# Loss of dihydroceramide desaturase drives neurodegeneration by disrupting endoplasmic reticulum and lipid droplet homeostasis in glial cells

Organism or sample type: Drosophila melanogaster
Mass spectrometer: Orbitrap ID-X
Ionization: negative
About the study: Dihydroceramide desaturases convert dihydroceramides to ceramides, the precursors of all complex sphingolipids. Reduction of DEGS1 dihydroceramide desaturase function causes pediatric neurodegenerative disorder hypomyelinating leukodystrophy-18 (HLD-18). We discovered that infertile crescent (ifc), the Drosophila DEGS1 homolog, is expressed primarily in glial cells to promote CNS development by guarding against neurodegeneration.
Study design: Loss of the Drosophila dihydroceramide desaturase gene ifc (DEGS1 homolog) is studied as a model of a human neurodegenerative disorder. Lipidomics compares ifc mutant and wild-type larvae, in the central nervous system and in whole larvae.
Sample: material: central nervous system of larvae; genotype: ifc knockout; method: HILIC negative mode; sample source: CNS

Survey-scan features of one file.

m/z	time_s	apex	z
107.050	118	1.8e3	-
75.009	120	1.9e4	-
168.997	120	6.4e3	-
129.055	120	5.5e3	-
114.056	120	5.2e3	-
146.046	120	4.9e3	-
120.056	120	4.6e3	-
123.902	120	4.4e3	-
213.186	120	2.3e3	-
101.061	121	5.5e3	-
255.227	121	5.2e3	-
132.020	121	4.8e3	-
115.076	121	4.6e3	-
100.986	121	4.4e3	-
100.040	121	2.3e3	-
95.980	123	2.1e4	-
95.979	123	4.1e3	-
150.056	123	2.3e3	-
111.019	125	2.0e4	-
154.947	125	5.8e3	-
102.056	125	5.5e3	-
109.041	125	5.3e3	-
102.019	125	4.4e3	-
99.045	125	3.9e3	-
155.046	125	3.9e3	-
96.976	125	3.7e3	-
136.040	125	3.4e3	-
130.039	125	3.2e3	-
132.056	125	2.9e3	-
117.056	125	2.9e3	-
716.527	125	2.3e3	-
103.004	125	2.0e3	-
117.029	125	1.9e3	-
161.046	125	1.8e3	-
159.031	127	5.3e3	-
101.024	127	5.2e3	-
171.102	127	4.0e3	-
360.072	127	3.5e3	-
144.056	127	3.5e3	-
99.009	127	2.9e3	-
279.060	127	2.8e3	-
144.020	127	2.5e3	-
71.014	127	2.4e3	-
74.991	127	2.3e3	-
143.108	129	6.3e3	-
117.019	129	6.0e3	-
92.022	129	5.9e3	-
122.025	129	2.7e3	-
74.024	131	5.3e3	-
168.050	131	4.1e3	-
123.056	131	3.3e3	-
164.071	131	3.1e3	-
137.024	132	1.3e4	-
157.052	132	1.2e4	-
136.943	132	7.6e3	-
172.958	132	6.3e3	-
114.056	132	6.0e3	-
136.051	132	5.6e3	-
142.051	132	5.3e3	-
85.004	132	4.8e3	-
142.917	132	4.8e3	-
140.919	132	4.4e3	-
93.019	132	4.1e3	-
115.076	132	3.9e3	-
162.982	132	3.6e3	-
94.013	132	3.4e3	-
195.906	132	3.3e3	-
124.040	132	2.8e3	-
112.040	132	2.7e3	-
92.033	132	2.0e3	-
257.240	132	1.9e3	-
93.035	134	8.0e3	-
117.929	134	8.0e3	-
116.072	134	7.7e3	-
125.035	134	5.5e3	-
129.055	134	5.4e3	-
169.098	134	4.9e3	-
269.212	134	3.6e3	-
130.051	134	3.3e3	-
689.562	134	3.2e3	-
129.092	134	3.2e3	-
254.882	134	2.9e3	-
165.019	134	2.1e3	-
92.025	136	1.4e4	-
80.916	136	1.1e4	-
108.020	136	4.4e3	-
99.009	136	3.2e3	-
144.975	136	1.9e3	-
93.001	138	2.1e4	-
86.025	138	2.3e3	-
112.051	140	8.1e3	-
109.041	140	5.1e3	-
155.046	140	3.3e3	-
123.902	140	3.0e3	-
169.849	140	2.9e3	-
96.985	140	2.7e3	-
83.024	142	1.6e4	-
78.918	142	7.5e3	-
148.040	142	7.0e3	-
100.986	142	4.3e3	-
94.030	142	2.7e3	-
324.195	142	2.3e3	-
217.021	142	1.9e3	-
130.931	143	1.8e4	-
283.259	143	1.6e4	-
126.903	143	1.2e4	-
132.929	143	8.1e3	-
199.170	143	6.6e3	-
336.899	143	5.6e3	-
147.030	143	5.5e3	-
241.217	143	4.5e3	-
272.883	143	4.5e3	-
118.041	143	4.1e3	-
144.056	143	3.6e3	-
154.087	143	3.3e3	-
236.005	143	3.1e3	-
181.014	143	2.8e3	-
252.884	143	2.8e3	-
135.056	143	2.5e3	-
74.991	143	2.5e3	-
153.030	143	2.5e3	-
245.093	143	2.1e3	-
154.947	145	8.6e3	-
172.958	145	8.6e3	-
235.954	145	5.8e3	-
136.051	145	4.9e3	-
112.004	145	4.9e3	-
279.233	145	4.1e3	-
162.982	145	3.7e3	-
130.051	145	3.5e3	-
134.036	145	3.1e3	-
105.019	147	2.7e3	-
185.082	147	2.4e3	-
162.067	147	2.1e3	-
168.050	149	4.4e3	-
141.030	149	3.6e3	-
111.056	149	3.3e3	-
125.899	149	2.9e3	-
86.025	149	2.5e3	-
77.014	149	2.0e3	-
122.025	149	1.9e3	-
194.906	151	2.2e4	-
148.040	151	7.5e3	1
130.041	151	7.0e3	-
102.020	151	4.6e3	-
71.014	151	4.2e3	-
148.051	151	3.8e3	-
196.073	151	3.3e3	-
360.071	151	3.0e3	-
124.040	151	2.9e3	-
132.057	151	2.9e3	-
115.051	151	2.8e3	-
146.025	151	2.7e3	-
107.050	151	2.0e3	-
339.927	151	1.9e3	-
96.009	153	7.2e3	-
101.061	153	6.5e3	-
116.035	153	6.0e3	-
135.894	153	5.9e3	-
171.139	153	5.8e3	-
129.056	153	5.3e3	-
661.531	153	4.3e3	-
105.046	153	4.0e3	-
105.019	153	2.6e3	-
94.005	153	2.5e3	-
92.033	153	2.2e3	-
91.040	154	1.6e4	-
91.039	154	3.5e3	-
94.030	154	2.8e3	-
134.036	154	2.7e3	-
134.893	156	2.2e4	-
227.202	156	1.0e4	-
141.030	156	9.1e3	-
302.066	156	6.3e3	-
125.036	156	5.5e3	-
171.103	156	4.7e3	-
339.200	156	4.1e3	-
360.072	156	4.1e3	-
99.009	156	3.7e3	-
139.051	156	3.6e3	-
440.873	156	3.3e3	-
159.066	156	3.2e3	-
117.056	156	2.9e3	-
171.831	156	2.4e3	-
160.051	156	2.4e3	-
304.064	156	2.2e3	-
161.046	156	1.9e3	-
314.906	158	7.4e3	-
136.051	158	5.3e3	-
132.020	158	4.9e3	-
167.837	158	4.8e3	-
232.925	158	4.3e3	-
118.041	158	4.2e3	-
144.057	158	4.0e3	-
286.912	158	3.0e3	-
158.047	158	2.9e3	-
157.087	158	2.7e3	-
246.053	158	2.7e3	-
111.937	158	2.3e3	-
118.030	158	2.2e3	-
265.148	158	2.1e3	-
281.243	158	2.1e3	-
107.036	158	1.8e3	-
288.909	158	1.8e3	-
217.108	158	1.8e3	-
132.900	160	6.9e3	-
156.041	160	6.3e3	-
191.019	160	4.8e3	-
313.909	160	4.2e3	-
169.834	160	3.5e3	-
162.982	160	3.3e3	-
81.046	160	3.1e3	-
157.052	162	1.7e4	1
114.019	162	8.8e3	-
134.864	162	6.6e3	-
130.957	162	6.5e3	-
133.041	162	6.3e3	-
85.004	162	6.1e3	-
170.997	162	6.0e3	-
173.009	162	5.9e3	-
142.051	162	5.6e3	-
181.052	162	4.5e3	-
136.040	162	4.5e3	-
130.051	162	4.4e3	-
162.031	162	4.0e3	-
269.249	162	3.9e3	-
209.934	162	3.7e3	-
173.045	162	3.2e3	-
161.045	162	3.2e3	-
150.056	162	3.1e3	-
110.940	162	3.0e3	-
156.057	162	2.9e3	-
112.040	162	2.9e3	-
356.135	162	2.6e3	-
151.051	162	2.6e3	-
236.105	162	2.2e3	-
72.993	162	2.1e3	-
134.061	162	2.1e3	-
259.921	162	2.1e3	-
68.996	162	2.0e3	-
84.028	162	2.0e3	-
84.009	162	1.9e3	-
107.050	162	1.9e3	-
111.045	162	1.8e3	-
135.895	164	1.3e4	-
210.932	164	1.3e4	-
155.046	164	7.7e3	-
147.030	164	6.4e3	-
102.056	164	5.5e3	-
187.072	164	4.2e3	-
94.013	164	4.2e3	-
119.947	164	3.4e3	-
115.040	164	3.1e3	-
245.103	164	2.6e3	-
215.056	164	1.8e3	-
169.098	165	7.2e3	-
136.890	165	6.9e3	-
112.004	165	4.8e3	-
117.030	165	4.0e3	-
154.026	165	3.9e3	-
257.925	165	3.3e3	-
150.067	165	2.7e3	-
80.975	165	2.3e3	-
173.056	165	1.8e3	-
245.045	165	1.8e3	-
131.046	165	1.8e3	-
138.031	167	1.6e4	-
136.051	167	7.0e3	-
171.067	167	5.5e3	-
132.900	167	5.3e3	-
187.098	167	5.2e3	-
417.181	167	2.9e3	-
143.071	167	2.7e3	-
159.041	167	2.7e3	-
185.082	167	2.5e3	-
329.153	167	2.3e3	-
202.062	167	2.3e3	-
158.047	167	2.2e3	-
326.187	167	2.1e3	-
153.007	167	2.0e3	-
178.054	167	1.9e3	-
215.033	167	1.9e3	-
312.909	169	1.8e4	-
243.062	169	1.6e4	-
255.229	169	1.6e4	-
248.054	169	1.5e4	1
276.932	169	1.5e4	-
293.176	169	1.3e4	-
258.921	169	1.1e4	-
130.957	169	1.0e4	-
173.494	169	7.3e3	-
132.929	169	7.1e3	-
329.923	169	6.8e3	-
159.031	169	6.6e3	-
110.025	169	5.8e3	-
132.020	169	5.2e3	-
102.020	169	5.1e3	-
311.912	169	4.9e3	-
117.019	169	4.6e3	-
275.935	169	4.1e3	-
128.999	169	3.9e3	-
226.993	169	3.9e3	-
154.087	169	3.6e3	-
172.028	169	3.3e3	-
108.020	169	3.1e3	-
119.035	169	2.9e3	-
153.030	169	2.9e3	-
277.932	169	2.8e3	-
434.894	169	2.7e3	-
134.036	169	2.5e3	-
225.026	169	2.5e3	-
219.076	169	2.3e3	-
77.014	169	2.3e3	-
105.019	169	2.2e3	-
74.991	169	2.2e3	-
393.278	169	2.1e3	-
149.035	169	2.1e3	-
223.029	169	2.0e3	-
178.062	169	2.0e3	-
146.966	169	1.9e3	-
257.139	169	1.8e3	-
156.041	171	7.7e3	-
109.942	171	6.4e3	-
94.013	171	4.6e3	-
132.954	171	4.4e3	-
122.036	171	3.9e3	-
297.153	171	3.8e3	-
110.940	171	3.5e3	-
158.036	171	3.2e3	-
306.058	171	3.2e3	-
130.996	171	3.1e3	-
132.057	171	3.0e3	-
154.017	171	2.8e3	-
111.937	171	2.7e3	-
689.564	171	2.6e3	-
169.062	171	2.0e3	-
227.092	171	2.0e3	-
184.028	171	1.9e3	-
380.906	171	1.8e3	-
157.077	173	3.1e3	-
115.040	173	2.5e3	-
122.025	173	2.4e3	-
131.036	173	2.0e3	-
140.976	175	3.0e3	-
89.970	175	2.7e3	-
219.078	176	7.0e3	-
157.077	176	5.4e3	-
95.025	176	4.9e3	-
142.973	176	4.8e3	-
125.900	176	3.6e3	-
144.020	176	2.8e3	-
205.074	176	2.3e3	-
159.066	176	2.0e3	-
125.946	176	1.9e3	-
110.025	178	5.1e3	-
99.009	178	2.4e3	-
93.019	178	2.1e3	-
173.495	180	4.7e3	-
132.020	180	4.5e3	-
123.949	180	2.5e3	-
105.046	180	2.1e3	-
164.012	180	2.1e3	-
117.055	180	1.9e3	-
280.205	182	3.6e3	-
135.056	182	2.1e3	-
89.970	184	4.3e3	-
142.051	184	4.1e3	-
101.024	184	3.2e3	-
154.018	184	3.1e3	-
145.050	184	2.8e3	-
132.954	184	2.6e3	-
125.946	184	2.5e3	-
105.019	184	2.5e3	-
124.040	184	2.2e3	-
661.531	184	2.2e3	-
155.036	184	1.8e3	-
283.259	186	8.4e3	-
140.976	186	6.1e3	-
72.942	186	3.5e3	-
72.943	188	1.4e4	-
112.984	188	1.3e4	-
87.973	188	7.5e3	-
164.071	188	5.4e3	-
114.056	188	3.3e3	-
74.940	188	2.4e3	-
125.035	190	3.6e3	-
132.056	192	2.0e3	-
97.973	192	1.8e3	-
148.051	193	2.8e3	-
146.036	193	1.9e3	-
139.051	193	1.8e3	-
140.025	193	1.8e3	-
91.030	195	2.2e4	-
133.041	195	6.3e3	-
136.863	195	5.1e3	-
120.056	195	3.3e3	-
136.040	195	2.6e3	-
111.937	195	2.6e3	-
132.900	195	2.5e3	-
81.046	195	2.0e3	-
